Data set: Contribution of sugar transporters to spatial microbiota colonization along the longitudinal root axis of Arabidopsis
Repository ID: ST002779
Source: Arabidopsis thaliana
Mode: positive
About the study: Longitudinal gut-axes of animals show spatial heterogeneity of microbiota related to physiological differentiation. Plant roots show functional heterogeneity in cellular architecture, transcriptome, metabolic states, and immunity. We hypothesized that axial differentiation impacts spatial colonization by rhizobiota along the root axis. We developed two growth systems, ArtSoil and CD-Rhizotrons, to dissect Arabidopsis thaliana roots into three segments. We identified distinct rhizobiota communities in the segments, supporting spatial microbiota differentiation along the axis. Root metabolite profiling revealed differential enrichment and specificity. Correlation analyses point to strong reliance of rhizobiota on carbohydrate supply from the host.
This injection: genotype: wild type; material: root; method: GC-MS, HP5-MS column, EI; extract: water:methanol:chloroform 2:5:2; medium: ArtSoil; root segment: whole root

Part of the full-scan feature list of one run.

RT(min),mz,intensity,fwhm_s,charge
7.80,118.049,3.8e4,1,-
7.80,130.069,2.7e4,1,-
7.80,72.039,2.7e4,1,-
7.80,63.006,2.6e4,1,-
7.80,60.025,2.3e4,1,-
7.80,116.053,2.1e4,1,-
7.80,91.036,1.7e4,1,-
7.80,195.039,1.5e4,1,-
7.80,108.026,1.3e4,1,-
7.80,107.018,1.2e4,1,-
7.80,143.015,1.1e4,1,-
7.80,61.011,1.0e4,2,-
7.80,88.020,1.0e4,1,-
7.80,131.073,8.2e3,1,-
7.80,70.020,7.9e3,2,-
7.80,64.011,7.5e3,2,-
7.80,200.072,6.9e3,1,-
7.80,232.043,6.6e3,1,-
7.80,109.015,5.5e3,1,-
7.80,227.059,5.1e3,1,-
7.80,120.034,4.1e3,1,-
7.80,88.055,4.0e3,1,-
7.80,71.031,3.6e3,1,-
7.84,207.033,1.0e4,2,1
7.84,117.035,5.0e3,2,-
7.84,265.022,1.3e4,1,-
7.84,248.990,9.9e3,1,1
7.84,266.022,4.0e3,1,-
7.85,156.049,5.2e3,1,-
7.86,71.086,3.7e3,1,-
7.87,218.111,1.2e4,1,1
7.90,193.105,4.0e3,1,-
7.91,169.033,1.0e4,1,-
7.93,134.051,4.3e3,1,-
7.95,169.033,7.3e3,1,1
7.96,227.117,8.2e3,1,1
7.99,159.120,4.5e3,2,-
8.04,207.034,3.2e4,2,1
8.04,248.990,3.2e4,1,-
8.04,266.022,1.2e4,1,-
8.04,267.022,1.1e4,1,1
8.04,191.003,1.0e4,2,1
8.04,133.043,1.0e4,2,-
8.04,150.055,8.7e3,2,-
8.04,249.990,8.4e3,1,-
8.04,250.996,8.2e3,1,1
8.04,205.020,5.5e3,1,-
8.04,61.012,4.1e3,4,-
8.04,299.067,4.0e3,1,-
8.04,353.093,4.0e3,1,1
8.05,74.046,2.6e4,2,-
8.05,131.037,2.3e4,2,-
8.05,173.060,1.9e4,2,1
8.05,99.038,1.7e4,2,-
8.05,130.055,1.5e4,1,-
8.05,146.082,1.5e4,2,-
8.05,66.021,1.5e4,2,-
8.05,132.034,1.2e4,1,-
8.05,78.028,1.0e4,21,-
8.05,100.021,6.9e3,2,-
8.05,87.032,5.6e3,1,-
8.05,115.005,5.0e3,2,-
8.05,151.047,4.2e3,2,-
8.07,174.113,2.9e4,1,1
8.07,86.042,5.4e3,2,-
8.07,110.022,1.4e4,1,1
8.07,155.043,1.3e4,1,1
8.07,128.033,4.0e3,1,-
8.08,186.005,5.0e3,1,1
8.08,158.010,4.5e3,1,-
8.10,221.086,6.7e3,1,1
8.11,71.085,3.8e3,2,1
8.14,248.078,3.6e3,2,-
8.15,180.086,6.2e3,2,1
8.15,106.066,5.2e3,2,-
8.15,117.073,1.9e4,1,-
8.15,131.088,1.1e4,1,-
8.15,116.066,8.5e3,1,-
8.15,101.042,6.4e3,2,-
8.15,66.021,5.6e3,2,-
8.15,75.105,4.2e3,14,-
8.16,89.042,4.1e3,2,1
8.16,100.076,4.9e3,1,-
8.19,194.077,7.3e3,1,1
8.20,110.022,1.6e4,1,-
8.20,336.048,9.1e3,2,1
8.20,241.048,4.8e3,1,-
8.23,71.086,5.5e3,2,1
8.24,217.074,7.6e3,1,1
8.29,91.055,1.0e4,1,1
8.29,65.039,4.8e3,2,-
8.29,190.172,1.8e4,2,1
8.29,115.055,6.2e3,2,-
8.29,64.031,5.9e3,1,-
8.29,117.069,4.9e3,1,-
8.29,119.086,4.2e3,2,1
8.29,105.070,3.8e3,1,-
8.32,146.066,5.9e3,2,-
8.32,100.022,4.5e3,2,-
8.32,130.065,4.4e3,1,-
8.32,103.056,3.8e3,2,-
8.32,144.048,1.2e4,2,-
8.32,74.047,8.9e3,2,-
8.32,219.112,5.6e3,1,1
8.32,159.072,4.9e3,1,-
8.32,88.058,4.8e3,2,-
8.32,118.050,4.8e3,1,-
8.32,234.099,4.4e3,2,-
8.32,66.519,4.2e3,2,-
8.32,130.033,7.9e3,2,-
8.32,61.011,3.9e3,3,-
8.33,85.101,9.3e3,1,1
8.33,71.086,8.4e3,2,1
8.34,117.038,3.1e4,1,-
8.34,201.131,3.0e4,1,1
8.34,77.023,1.6e4,18,-
8.34,129.038,1.0e4,1,-
8.34,67.054,4.3e3,2,1
8.34,131.048,9.6e3,1,-
8.36,228.068,9.5e3,1,-
8.36,110.021,4.5e3,2,-
8.36,184.041,4.4e3,2,-
8.38,131.087,6.8e3,2,-
8.39,186.096,5.5e3,1,1
8.39,103.021,4.9e3,2,-
8.44,262.147,4.7e3,2,-
8.44,86.042,2.1e4,1,1
8.44,100.058,1.8e4,1,-
8.44,133.050,7.3e3,1,-
8.44,130.059,4.9e3,1,-
8.45,131.039,7.1e3,2,-
8.45,259.081,4.3e3,1,-
8.49,102.074,3.7e3,1,-
8.50,158.137,3.4e4,1,1
8.51,69.070,5.8e3,2,-
8.51,71.086,2.6e4,2,-
8.51,85.101,1.7e4,2,-
8.51,70.077,5.9e3,2,-
8.51,84.092,4.1e3,1,-
8.53,293.144,3.5e4,1,1
8.53,175.062,3.0e4,1,1
8.53,159.066,2.5e4,1,1
8.53,116.064,2.2e4,1,-
8.53,373.093,1.7e4,1,1
8.53,130.073,1.5e4,1,-
8.53,305.070,1.1e4,1,-
8.53,174.090,1.1e4,1,-
8.53,86.975,1.1e4,2,-
8.53,128.066,9.9e3,1,-
8.53,120.030,8.0e3,2,-
8.53,263.132,7.4e3,1,-
8.53,134.153,7.3e3,1,-
8.53,162.055,6.5e3,1,-
8.53,198.972,5.7e3,1,-
8.53,319.094,5.7e3,2,-
8.53,73.332,5.6e3,2,-
8.53,224.064,5.1e3,2,-
8.53,314.643,4.1e3,2,-
8.53,88.033,4.0e3,2,-
8.53,219.246,3.8e3,2,-
8.53,105.017,3.8e4,1,-
8.53,135.997,3.5e4,1,-
8.53,210.026,3.5e4,1,-
8.53,196.989,3.3e4,1,-
8.53,228.040,3.3e4,1,-
8.53,153.016,3.2e4,1,-
8.53,71.031,3.0e4,1,-
8.53,318.095,2.6e4,1,-
8.53,122.970,2.6e4,1,-
8.53,106.971,2.6e4,1,-
8.53,70.024,2.5e4,1,-
8.53,85.047,2.4e4,1,1
8.53,76.031,2.3e4,1,-
8.53,145.051,2.2e4,1,-
8.53,87.062,2.1e4,1,-
8.53,88.953,2.1e4,1,-
8.53,223.079,2.0e4,1,-
8.53,60.032,2.0e4,1,-
8.53,113.035,2.0e4,1,-
8.53,181.958,1.9e4,1,-
8.53,239.069,1.9e4,1,1
8.53,253.996,1.8e4,1,-
8.53,256.010,1.7e4,1,-
8.53,119.998,1.6e4,1,-
8.53,103.972,1.6e4,1,-
8.53,229.034,1.6e4,1,-
8.53,165.053,1.5e4,1,-
8.53,91.054,1.4e4,1,-
8.53,175.006,1.3e4,1,-
8.53,179.976,1.2e4,1,-
8.53,160.989,1.2e4,1,-
8.53,90.944,1.1e4,1,-
8.53,175.983,1.1e4,1,-
8.53,287.041,1.1e4,1,-
8.53,137.977,1.1e4,1,-
8.53,66.021,1.1e4,2,-
8.53,257.008,1.0e4,1,-
8.53,308.961,9.8e3,2,-
8.53,138.984,9.7e3,1,-
8.53,101.995,9.2e3,1,-
8.53,306.959,9.2e3,1,-
8.53,154.989,8.9e3,1,-
8.53,163.972,8.9e3,1,-
8.53,103.998,8.8e3,1,-
8.53,297.059,8.7e3,1,-
8.53,251.987,8.1e3,1,-
8.53,121.985,7.3e3,1,-
8.53,317.253,7.1e3,1,-
8.53,87.026,6.9e3,1,-
8.53,306.705,6.8e3,1,-
8.53,237.054,6.4e3,1,-
8.53,311.073,6.4e3,2,-
8.53,78.990,6.2e3,2,-
8.53,108.956,5.8e3,1,-
8.53,387.144,5.8e3,1,-
8.53,214.001,5.5e3,2,-
8.53,63.000,5.5e3,1,-
8.53,241.053,5.4e3,2,-
8.53,308.787,5.1e3,2,-
8.53,312.078,4.9e3,2,-
8.53,158.976,4.7e3,1,-
8.53,143.040,4.7e3,1,-
8.53,96.007,4.5e3,1,-
8.53,62.011,4.5e3,1,-
8.53,309.866,4.1e3,2,-
8.53,282.037,3.8e3,1,-
8.53,272.026,3.8e3,1,-
8.53,359.048,3.6e3,1,-
8.53,83.032,3.6e3,2,-
8.53,177.987,1.6e4,2,-
8.53,238.979,7.6e3,1,-
8.53,197.988,5.2e3,1,-
8.53,154.012,4.2e3,2,-
8.53,73.376,3.7e3,1,-
8.58,217.106,5.2e3,1,-
8.61,71.086,7.2e3,1,1
8.61,85.102,4.0e3,2,-
8.65,228.068,4.1e3,1,-
8.66,183.049,5.1e3,1,-
8.66,71.086,4.6e3,2,1
8.68,341.020,1.1e4,1,1
8.68,429.092,5.3e3,1,-
8.69,231.088,8.5e3,1,1
8.69,241.084,4.9e3,1,1
8.70,180.049,2.6e4,1,1
8.70,136.059,1.7e4,1,1
8.70,78.032,1.4e4,3,-
8.70,106.029,7.2e3,1,-
8.73,181.044,7.9e3,2,-
8.74,131.043,8.2e3,1,-
8.74,132.049,4.2e3,2,-
8.74,158.137,2.2e4,1,1
8.74,130.069,2.0e4,2,-
8.74,219.111,1.3e4,1,1
8.74,117.073,1.2e4,2,1
8.74,74.047,6.2e3,2,-
8.74,146.099,5.7e3,2,-
8.74,218.103,5.0e3,2,-
8.75,71.086,5.5e3,2,1
8.77,102.074,5.8e3,1,-
8.78,142.105,2.0e4,2,1
8.80,341.020,9.9e3,2,1
8.80,429.092,5.4e3,2,-
8.81,69.070,3.8e3,2,-
8.83,245.067,3.8e3,1,-
8.89,86.043,2.8e4,1,1
8.89,276.129,1.5e4,1,1
8.89,100.058,1.2e4,2,-
8.90,133.048,1.2e4,2,-
8.90,130.057,4.9e3,1,-
8.91,151.045,5.0e3,1,1
8.91,116.031,4.8e3,1,-
8.91,172.056,2.6e4,1,-
8.91,129.037,2.3e4,1,-
8.91,131.036,1.3e4,2,-
8.91,173.063,1.1e4,1,-
8.91,133.015,1.1e4,1,-
8.91,150.054,8.4e3,2,-
8.91,61.011,7.5e3,2,-
8.91,249.083,6.2e3,1,-
8.91,72.039,5.3e3,1,-
8.91,113.043,5.1e3,1,-
8.91,218.116,4.1e3,2,-
8.97,345.017,7.8e3,1,1
8.97,413.060,4.7e3,2,1
8.97,248.989,4.1e3,2,-
8.97,294.942,4.0e3,2,-
8.97,207.034,1.3e4,2,1
8.97,310.973,7.9e3,2,1
8.97,191.003,5.8e3,2,-
8.97,250.973,5.7e3,1,1
8.97,267.002,5.0e3,1,-
9.01,60.025,7.8e3,2,-
9.01,69.069,4.3e3,2,-
9.01,281.130,2.7e4,1,1
9.01,184.041,2.2e4,1,1
9.01,134.044,2.1e4,2,1
9.01,112.054,1.7e4,2,1
9.01,224.109,1.6e4,1,1
9.01,90.035,1.2e4,1,-
9.01,71.086,1.2e4,1,1
9.01,110.022,1.0e4,1,-
9.01,267.115,9.1e3,2,1
9.01,85.101,6.9e3,1,1
9.01,108.026,6.4e3,1,-
9.01,132.062,6.3e3,2,-
9.01,223.100,4.5e3,1,-
9.01,63.007,4.1e3,1,-
9.01,254.115,3.8e3,1,1
9.02,180.049,2.2e4,1,1
9.02,136.058,9.2e3,2,1
9.08,429.092,3.8e3,1,1
9.09,341.020,8.3e3,1,1
9.09,221.086,3.6e3,2,1
9.11,71.086,3.7e3,2,1
9.14,227.083,2.4e4,1,1
9.14,100.058,6.7e3,1,-
9.14,202.073,5.0e3,1,1
9.14,186.057,4.8e3,1,-
9.16,175.060,4.6e3,2,-
9.16,205.109,2.4e4,1,1
9.16,149.056,2.3e4,2,-
9.16,117.038,2.0e4,1,1
9.16,133.048,2.0e4,1,-
9.16,133.015,2.0e4,1,-
9.16,307.123,1.8e4,1,1
9.16,102.050,1.7e4,1,-
9.16,103.057,1.4e4,2,-
9.16,131.036,1.3e4,2,-
9.16,130.047,1.2e4,1,-
9.16,217.074,9.6e3,2,-
9.16,101.042,7.8e3,1,-
9.16,89.042,5.3e3,2,-
9.16,175.062,5.2e3,2,-
9.16,221.086,4.8e3,1,1
9.16,75.105,4.2e3,26,-
9.18,341.020,8.0e3,1,1
9.18,429.091,3.9e3,2,1
9.20,184.042,1.5e4,2,1
9.20,134.044,1.1e4,2,1
9.20,285.108,6.8e3,2,1
9.23,241.084,2.1e4,2,1
9.23,255.099,1.5e4,2,-
9.23,99.026,1.4e4,1,-
9.23,256.106,9.0e3,1,-
9.23,113.030,3.6e3,2,1
9.24,61.011,3.7e3,3,-
9.25,143.053,1.6e4,1,1
9.25,133.015,6.9e3,1,-
9.25,83.032,4.9e3,1,-
9.25,133.046,4.8e3,2,-
9.25,155.017,4.4e3,1,-
9.25,217.074,6.6e3,2,1
9.26,341.021,4.1e3,2,1
9.33,221.086,2.5e4,2,1
9.33,281.054,1.2e4,2,1
9.33,267.001,1.2e4,2,1
9.33,443.145,1.1e4,1,1
9.33,355.073,1.0e4,2,1
9.33,217.109,5.7e3,1,1
9.38,129.038,2.7e4,1,-
9.38,131.051,1.9e4,1,-
9.38,61.011,6.3e3,2,1
9.38,132.060,5.9e3,1,-
9.38,129.128,2.5e4,1,1
9.38,109.102,2.3e4,1,-
9.38,81.070,1.1e4,1,-
9.38,67.055,9.5e3,2,1
9.38,95.086,7.8e3,1,-
9.38,113.097,6.2e3,1,-
9.38,110.108,5.2e3,2,-
9.38,85.058,4.1e3,2,-
9.38,111.117,2.2e4,1,1
9.38,72.057,1.9e4,1,-
9.38,71.049,1.1e4,1,-
9.38,83.085,9.9e3,2,-
9.38,71.084,6.4e3,2,-
9.38,84.093,5.3e3,1,-
9.38,85.101,4.0e3,2,-
9.38,82.077,3.8e3,1,-
9.40,240.089,3.9e3,1,-
9.42,87.045,3.7e3,2,1
9.42,241.084,1.1e4,1,1
9.43,207.034,2.3e4,2,1
9.43,343.022,1.0e4,1,1
9.43,192.984,6.1e3,1,-
9.48,132.084,2.3e4,1,-
9.48,133.042,2.2e4,2,-
9.48,131.036,2.0e4,1,-
9.48,114.074,1.7e4,1,-
9.48,207.124,7.5e3,1,-
9.48,217.088,6.1e3,1,-
9.48,88.058,5.9e3,1,-
9.48,72.039,5.6e3,2,-
9.48,61.012,5.5e3,2,1
9.48,115.077,4.7e3,1,-
9.48,118.046,4.1e3,1,-
9.48,189.090,3.4e4,1,-
9.48,306.140,3.2e4,1,1
9.48,149.056,2.5e4,2,-
